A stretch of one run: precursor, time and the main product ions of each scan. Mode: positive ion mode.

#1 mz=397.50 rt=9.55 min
dominant [>25%]: m/z 59.061
intermediate [5-25%]: m/z 53.039	55.055	65.039	67.054	77.041	79.059	81.077	89.066	91.059	93.074	95.054	103.057	105.071	115.054	128.062	130.159	133.086
minor [<5%]: m/z 55.018	70.065	80.054	83.057	86.042	117.070	129.070	130.065	146.060	165.070

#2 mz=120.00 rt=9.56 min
dominant [>25%]: m/z 50.015	51.023	53.039	55.055	57.070	60.045	63.023	65.039	67.054	79.059	80.054	81.077	91.059	95.053	96.049	104.052	105.046	110.060	116.049
intermediate [5-25%]: m/z 74.096	77.041	81.065	92.055	94.069	96.085	105.071	106.066	118.065

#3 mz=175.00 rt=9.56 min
dominant [>25%]: m/z 51.023	53.039	63.023	65.039	70.065	77.041	79.059	80.054	81.077	84.051	89.045	91.059	93.074	95.053	105.071	106.066	107.087	115.054	117.057	118.065	130.065	132.081	146.060	147.092	149.107	153.102	160.076
intermediate [5-25%]: m/z 161.060

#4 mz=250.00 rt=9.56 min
dominant [>25%]: m/z 53.039	55.055	59.061	65.039	67.054	77.041	79.059	81.077	89.045	91.059	93.074	95.053	103.057	105.046	105.071	107.087	115.054	121.101	125.096	128.062	146.060	147.044	201.055
intermediate [5-25%]: m/z 51.023	95.090	97.105	130.065	220.112

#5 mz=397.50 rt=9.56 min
dominant [>25%]: m/z 59.061
intermediate [5-25%]: m/z 53.039	55.055	65.039	67.054	79.059	81.077	89.066	91.059	95.054	103.057	105.071	115.054	128.062
minor [<5%]: m/z 55.018	70.065	77.041	80.054	83.057	86.042	93.074	94.069	129.070	130.065	130.159	133.086	146.060	165.070

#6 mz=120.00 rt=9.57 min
dominant [>25%]: m/z 50.015	51.023	53.039	55.055	57.070	60.045	63.023	65.039	67.054	79.059	80.054	81.065	81.077	91.059	95.053	96.049	104.052	110.060	116.050
intermediate [5-25%]: m/z 62.015	77.041	89.045	92.055	94.069	96.085	105.046	105.071	118.065

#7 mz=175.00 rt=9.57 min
dominant [>25%]: m/z 51.023	53.039	63.023	65.039	70.065	77.041	79.059	80.054	81.077	84.051	89.045	91.059	93.074	95.053	105.071	106.066	107.087	115.054	117.057	118.065	120.081	130.065	132.081	146.060	147.092	149.107	153.102	160.076

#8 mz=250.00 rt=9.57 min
dominant [>25%]: m/z 53.039	55.055	59.061	65.039	67.054	77.041	79.059	81.077	89.045	91.059	95.053	103.057	105.046	105.071	107.087	115.054	121.101	128.062	146.060	147.044
intermediate [5-25%]: m/z 51.023	93.074	95.090	117.057	125.096	130.065	177.091	201.055

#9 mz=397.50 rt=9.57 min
dominant [>25%]: m/z 59.061
intermediate [5-25%]: m/z 53.039	55.055	65.039	67.054	77.041	79.059	81.077	91.059	93.074	95.053	103.057	105.071	115.054	128.062
minor [<5%]: m/z 55.018	70.065	80.054	83.057	86.042	89.066	94.069	117.070	129.070	130.065	130.159	133.086	165.070

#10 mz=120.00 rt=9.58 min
dominant [>25%]: m/z 51.023	53.039	55.055	57.070	60.045	65.039	79.059	91.059	104.052	110.060	116.049
intermediate [5-25%]: m/z 50.015	62.015	63.023	67.054	80.054	81.065	81.077	89.045	92.055	94.069	95.053	96.049	96.085	105.046	105.071	106.066	118.065

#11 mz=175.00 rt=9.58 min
dominant [>25%]: m/z 51.023	53.039	63.023	65.039	70.065	77.041	79.059	80.054	81.077	84.051	89.045	91.059	93.074	95.053	95.090	105.071	106.066	107.087	115.054	117.057	118.065	130.065	132.081	146.060	147.092	149.107	153.102	160.076

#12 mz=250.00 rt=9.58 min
dominant [>25%]: m/z 53.039	55.055	59.061	65.039	67.054	77.041	79.059	89.045	91.059	95.053	103.057	105.046	107.087	115.054	128.062	146.060	147.044	177.091
intermediate [5-25%]: m/z 51.023	81.077	93.074	95.090	105.071	117.057	121.101	125.096	130.065	149.096

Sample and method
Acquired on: Q Exactive HF-X
Extract: water (water-soluble organic compounds)
Run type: standard
Material: urban dust reference material
Data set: MCOH LC-Orbitrap HRMS ESI+ WSOC Dataset
Accession: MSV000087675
